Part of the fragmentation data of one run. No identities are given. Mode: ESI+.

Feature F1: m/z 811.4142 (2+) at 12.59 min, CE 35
666.150:6 666.892:3 680.193:44 680.989:12 723.088:8 736.857:100 788.010:5 788.769:16 793.508:7 801.752:3 994.431:4 1065.404:4 1066.509:5 1164.613:9 1165.580:12 1166.564:4 1222.626:6 1223.622:3

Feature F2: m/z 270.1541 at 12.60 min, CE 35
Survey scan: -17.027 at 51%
253.002:100

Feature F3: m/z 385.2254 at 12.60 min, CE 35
132.120:100 133.169:77 231.165:3 253.111:2 254.116:3 270.182:15 338.927:3 343.889:3 357.216:2 367.068:7 368.033:5 369.290:3

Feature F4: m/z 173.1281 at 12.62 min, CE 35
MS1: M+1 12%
117.116:2 127.129:2 131.160:5 132.092:23 145.154:3 156.187:100

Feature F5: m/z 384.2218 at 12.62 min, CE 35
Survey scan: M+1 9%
132.160:100 253.076:3

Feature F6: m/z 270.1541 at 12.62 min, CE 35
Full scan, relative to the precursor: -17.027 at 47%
229.221:2 242.033:2 252.935:100

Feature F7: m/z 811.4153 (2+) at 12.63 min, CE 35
666.121:12 666.886:5 680.197:45 681.045:13 723.117:17 728.149:6 736.811:100 737.945:6 788.052:7 788.670:16 793.352:9 794.118:6 802.241:6 1065.487:5 1164.573:14 1165.523:15 1166.604:5 1222.610:7

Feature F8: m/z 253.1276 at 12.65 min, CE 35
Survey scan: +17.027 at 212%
91.040:9 127.149:9 145.120:41 151.179:24 162.930:100 169.031:10 172.162:6 197.102:13 199.002:25 202.259:7 207.093:21 208.113:21 208.930:13 212.142:52 217.027:42 229.036:14 231.853:5 235.143:26

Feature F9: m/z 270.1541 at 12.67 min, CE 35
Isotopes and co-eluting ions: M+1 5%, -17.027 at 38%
155.059:2 229.151:3 241.933:3 252.990:100

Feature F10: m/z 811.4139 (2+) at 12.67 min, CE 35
666.145:11 679.875:25 680.581:35 722.696:16 723.513:4 728.032:6 736.631:100 737.478:21 788.216:20 789.181:6 793.523:9 801.822:5 1065.512:10 1066.583:5 1164.571:17 1165.556:13 1221.579:7 1222.599:6

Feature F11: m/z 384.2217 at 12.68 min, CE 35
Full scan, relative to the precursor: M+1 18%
132.167:100 253.039:4 315.954:2 366.086:5 367.127:4

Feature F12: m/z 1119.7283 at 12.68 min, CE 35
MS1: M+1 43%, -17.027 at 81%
685.466:100 799.506:88 987.978:33

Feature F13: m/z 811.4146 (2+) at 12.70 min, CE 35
666.186:12 680.192:48 680.965:12 722.718:16 723.374:4 727.771:4 736.641:100 737.530:26 788.413:23 793.572:7 801.701:4 1065.500:5 1066.465:8 1164.562:12 1165.530:14 1166.581:5 1221.554:4 1222.650:7

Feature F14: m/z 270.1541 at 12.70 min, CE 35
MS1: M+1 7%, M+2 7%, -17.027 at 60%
155.054:4 229.179:4 242.044:2 252.970:100

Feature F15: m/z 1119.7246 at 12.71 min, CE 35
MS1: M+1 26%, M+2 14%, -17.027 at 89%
775.667:100 1092.479:62

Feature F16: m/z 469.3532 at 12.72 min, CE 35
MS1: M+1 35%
265.972:6 276.936:20 288.771:6 302.024:4 306.361:6 307.115:47 349.044:13 354.234:8 374.245:4 379.006:100 380.917:9 407.113:9 408.979:4 423.087:10 433.168:13 434.101:5 450.548:19 451.179:75

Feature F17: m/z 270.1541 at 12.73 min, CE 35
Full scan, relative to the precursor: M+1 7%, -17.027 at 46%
252.946:100

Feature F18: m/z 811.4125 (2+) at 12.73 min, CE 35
665.800:6 666.568:10 680.098:52 680.971:11 722.664:13 736.636:100 737.484:25 788.191:20 788.886:5 793.083:5 793.851:5 801.744:5 1065.514:5 1066.485:5 1164.533:14 1165.579:15 1221.593:5 1222.575:5

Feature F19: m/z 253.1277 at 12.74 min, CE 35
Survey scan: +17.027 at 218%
90.957:14 127.148:16 132.939:3 136.084:4 145.092:50 151.094:2 157.116:8 163.134:100 169.038:11 180.973:2 197.171:2 199.079:23 208.232:4 212.090:4 217.027:23 234.165:2 235.151:11 236.237:2

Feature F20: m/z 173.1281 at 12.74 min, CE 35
127.136:2 131.989:33 156.124:100

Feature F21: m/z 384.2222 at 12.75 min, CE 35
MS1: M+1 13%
132.123:100 252.882:4 366.162:2

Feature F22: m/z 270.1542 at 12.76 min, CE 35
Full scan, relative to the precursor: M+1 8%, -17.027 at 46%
252.933:100

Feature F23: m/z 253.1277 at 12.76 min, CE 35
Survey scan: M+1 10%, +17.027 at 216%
91.117:8 97.067:2 127.117:11 136.141:3 145.044:37 162.926:100 169.047:9 199.110:21 216.920:23 235.094:9

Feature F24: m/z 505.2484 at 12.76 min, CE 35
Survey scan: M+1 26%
162.965:6 199.188:5 217.041:2 252.282:6 253.077:100 276.963:2 307.194:2 376.170:3 414.713:29 486.532:2 487.207:3

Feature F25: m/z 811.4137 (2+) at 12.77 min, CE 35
665.857:7 666.649:10 680.141:49 681.007:11 722.433:6 723.106:9 736.663:100 737.506:15 788.207:20 789.080:4 793.060:5 793.965:7 1065.467:7 1066.476:4 1164.582:14 1165.583:12 1221.558:6 1222.615:5

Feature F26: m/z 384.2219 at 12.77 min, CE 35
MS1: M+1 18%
132.135:100 252.977:3

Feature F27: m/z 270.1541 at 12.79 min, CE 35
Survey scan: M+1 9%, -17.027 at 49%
252.903:100

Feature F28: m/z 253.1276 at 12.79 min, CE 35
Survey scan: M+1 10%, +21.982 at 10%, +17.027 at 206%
90.938:12 127.080:13 145.045:42 157.091:7 163.000:100 168.993:9 199.115:26 207.199:3 217.074:20 234.912:9

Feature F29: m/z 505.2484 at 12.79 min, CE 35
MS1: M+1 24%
163.120:5 199.172:5 253.006:100 310.803:3 413.953:3 414.788:11 486.954:3

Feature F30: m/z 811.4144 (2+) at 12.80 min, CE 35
666.186:15 667.031:5 680.254:45 680.952:16 722.694:12 723.496:7 727.772:5 736.756:100 737.533:20 788.262:20 788.882:9 793.248:4 794.073:10 1066.399:6 1164.598:10 1165.521:21 1166.650:5 1222.483:6

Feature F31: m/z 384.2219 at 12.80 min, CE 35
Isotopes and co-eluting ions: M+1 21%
132.173:100 252.977:3 366.138:8

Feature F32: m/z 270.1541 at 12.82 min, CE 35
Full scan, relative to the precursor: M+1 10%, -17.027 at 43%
252.935:100

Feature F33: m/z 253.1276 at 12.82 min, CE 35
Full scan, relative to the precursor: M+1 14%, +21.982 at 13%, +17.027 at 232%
85.114:7 91.025:12 127.080:15 145.120:45 157.165:10 162.986:100 169.027:11 197.250:4 199.066:26 207.100:4 208.104:6 212.024:3 216.904:24 225.273:5 234.918:14 236.046:12 244.780:2

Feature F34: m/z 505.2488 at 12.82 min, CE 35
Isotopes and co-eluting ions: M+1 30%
163.009:4 192.008:2 199.053:5 235.999:3 239.173:3 240.104:3 241.187:2 252.297:3 253.025:100 306.160:3 307.115:5 325.059:7 343.304:8 376.194:3 414.664:33 430.277:3 487.140:12

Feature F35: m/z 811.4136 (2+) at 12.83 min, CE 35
666.074:12 680.139:57 681.042:7 722.333:5 723.184:10 736.645:100 737.462:21 788.140:17 788.996:7 793.597:10 801.690:6 1065.508:8 1066.537:4 1164.492:13 1165.533:13 1166.586:4 1221.578:5 1222.557:6

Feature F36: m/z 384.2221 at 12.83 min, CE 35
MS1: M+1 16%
132.109:100 222.149:2 253.009:4 262.982:2 264.080:10 315.976:5 348.236:3 366.177:17 367.188:3

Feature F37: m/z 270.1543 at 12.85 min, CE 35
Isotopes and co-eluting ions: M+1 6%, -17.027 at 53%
252.943:100

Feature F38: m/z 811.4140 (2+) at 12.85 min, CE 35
665.821:6 666.518:13 680.193:58 680.861:19 722.788:10 728.266:5 736.379:26 736.985:100 737.992:8 788.431:22 793.587:11 801.999:6 1065.429:6 1066.421:9 1164.576:13 1165.578:22 1166.598:5 1222.629:11

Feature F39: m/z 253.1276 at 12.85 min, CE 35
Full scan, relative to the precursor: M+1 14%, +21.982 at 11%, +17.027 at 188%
85.061:10 90.974:8 127.032:9 133.174:4 136.176:22 144.992:44 157.059:9 162.986:100 169.101:12 171.213:5 179.179:4 197.251:10 198.990:27 207.184:18 217.023:30 235.062:27 236.143:6 237.008:4

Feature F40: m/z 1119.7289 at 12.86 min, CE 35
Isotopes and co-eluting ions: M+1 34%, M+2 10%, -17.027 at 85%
878.592:54 881.688:100

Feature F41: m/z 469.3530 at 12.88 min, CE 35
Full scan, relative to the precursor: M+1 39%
234.962:4 243.029:5 249.213:4 292.177:4 307.186:47 308.208:9 311.937:4 336.819:5 339.770:28 349.093:4 351.111:4 361.123:4 379.049:68 422.965:8 425.013:6 434.146:4 451.030:100 453.032:3

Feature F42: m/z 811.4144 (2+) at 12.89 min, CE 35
666.088:12 679.849:26 680.470:38 722.387:7 723.094:10 736.638:100 737.507:28 788.243:15 788.901:5 793.704:10 994.363:5 1065.496:5 1066.513:6 1164.474:14 1165.530:13 1166.661:7 1221.522:7 1222.594:6

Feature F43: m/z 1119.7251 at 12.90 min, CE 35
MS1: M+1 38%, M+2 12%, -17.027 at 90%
602.083:100 607.526:10 908.288:47 1091.799:20

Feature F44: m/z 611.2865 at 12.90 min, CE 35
195.111:12 196.129:8 236.158:6 365.213:5 366.200:11 368.156:6 369.261:11 397.271:42 398.280:94 399.320:19 436.359:10 437.236:10 448.209:44 449.230:100 450.185:25 577.683:5 578.321:27 579.362:12

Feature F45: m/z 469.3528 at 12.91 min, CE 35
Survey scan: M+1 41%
241.176:3 275.123:5 279.256:4 293.317:3 307.115:40 340.338:7 377.144:6 379.067:39 409.505:3 421.285:3 422.844:8 423.470:3 425.003:10 438.302:4 450.965:100 452.799:4 459.916:3 460.701:4

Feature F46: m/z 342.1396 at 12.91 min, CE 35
180.121:100

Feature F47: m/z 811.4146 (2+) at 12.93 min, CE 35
666.444:12 679.829:11 680.431:43 681.347:5 722.685:11 723.617:5 736.709:100 737.477:27 788.217:11 788.913:8 793.604:8 794.479:4 802.041:5 1066.409:8 1164.548:11 1165.580:20 1166.535:5 1222.589:6

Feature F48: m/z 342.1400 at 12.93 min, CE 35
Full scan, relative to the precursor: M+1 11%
180.153:100

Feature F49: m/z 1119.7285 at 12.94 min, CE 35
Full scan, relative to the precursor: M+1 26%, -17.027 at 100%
645.426:48 664.162:67 907.244:65 909.695:41 1033.695:100

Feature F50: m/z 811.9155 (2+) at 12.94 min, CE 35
666.108:17 666.939:9 680.214:52 680.995:33 722.753:11 723.405:7 736.712:100 737.527:86 788.316:14 788.969:15 793.799:10 794.478:6 802.323:9 1066.485:10 1164.567:9 1165.550:18 1166.555:12 1222.577:9

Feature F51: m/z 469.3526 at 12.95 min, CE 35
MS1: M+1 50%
196.026:6 265.203:4 307.035:67 308.105:5 318.253:6 324.327:2 361.034:8 379.091:30 394.283:5 406.861:4 423.130:3 424.282:5 431.518:3 433.229:2 450.966:100 452.316:5 453.228:3

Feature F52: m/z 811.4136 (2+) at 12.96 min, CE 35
666.159:11 667.002:4 680.216:52 680.990:16 722.765:12 723.432:5 727.622:4 736.721:100 737.451:30 788.279:20 793.301:5 794.135:5 1065.513:6 1066.543:6 1164.617:10 1165.588:19 1166.603:6 1222.602:7

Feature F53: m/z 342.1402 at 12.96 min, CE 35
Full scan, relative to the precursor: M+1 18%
180.147:100 274.064:2

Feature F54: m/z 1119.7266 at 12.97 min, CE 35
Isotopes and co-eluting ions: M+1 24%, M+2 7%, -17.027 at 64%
795.174:27 958.376:100 1006.181:13 1009.614:19 1091.659:30

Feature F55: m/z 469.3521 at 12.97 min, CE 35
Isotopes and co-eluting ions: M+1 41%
222.150:2 234.831:3 259.301:3 287.142:3 307.142:25 307.935:2 340.092:4 352.812:3 379.087:60 402.345:7 404.846:3 423.922:4 425.244:9 451.059:100 454.053:4

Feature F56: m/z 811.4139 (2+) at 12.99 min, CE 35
666.165:17 680.156:65 680.980:13 722.661:16 727.763:7 736.354:63 737.000:100 788.279:24 788.969:9 793.226:7 794.077:7 801.691:6 1065.489:7 1066.600:7 1164.507:17 1165.522:16 1221.637:8 1222.631:6

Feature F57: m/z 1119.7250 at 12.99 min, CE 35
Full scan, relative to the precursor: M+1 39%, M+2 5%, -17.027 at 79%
750.386:100 1076.794:85

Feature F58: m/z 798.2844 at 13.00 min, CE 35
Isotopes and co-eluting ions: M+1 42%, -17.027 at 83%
328.313:30 362.249:29 395.407:8 412.325:29 466.822:30 514.036:14 556.041:39 609.567:100 749.878:28 754.145:48 761.850:45 763.070:62 780.696:20

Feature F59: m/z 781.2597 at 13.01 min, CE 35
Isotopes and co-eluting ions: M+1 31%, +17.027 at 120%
325.240:13 338.966:18 404.209:50 572.459:21 606.921:39 648.344:30 651.309:14 697.455:26 698.429:12 729.350:21 735.066:56 738.456:6 745.290:86 752.034:100 763.531:27 764.324:24

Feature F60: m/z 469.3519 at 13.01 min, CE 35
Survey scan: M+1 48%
265.267:5 300.106:6 305.305:7 307.173:38 308.182:9 334.988:8 349.004:16 367.291:8 371.303:7 379.030:100 411.446:8 413.197:5 425.014:7 432.944:4 445.533:5 451.079:96 454.331:4 456.521:10

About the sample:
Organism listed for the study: Brassica oleracea var. capitata
MS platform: LTQ-FT (Thermo Fisher Scientific)
This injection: tissue: leaf; cultivar: T-767; organism: Brassica oleracea var. capitata
Project: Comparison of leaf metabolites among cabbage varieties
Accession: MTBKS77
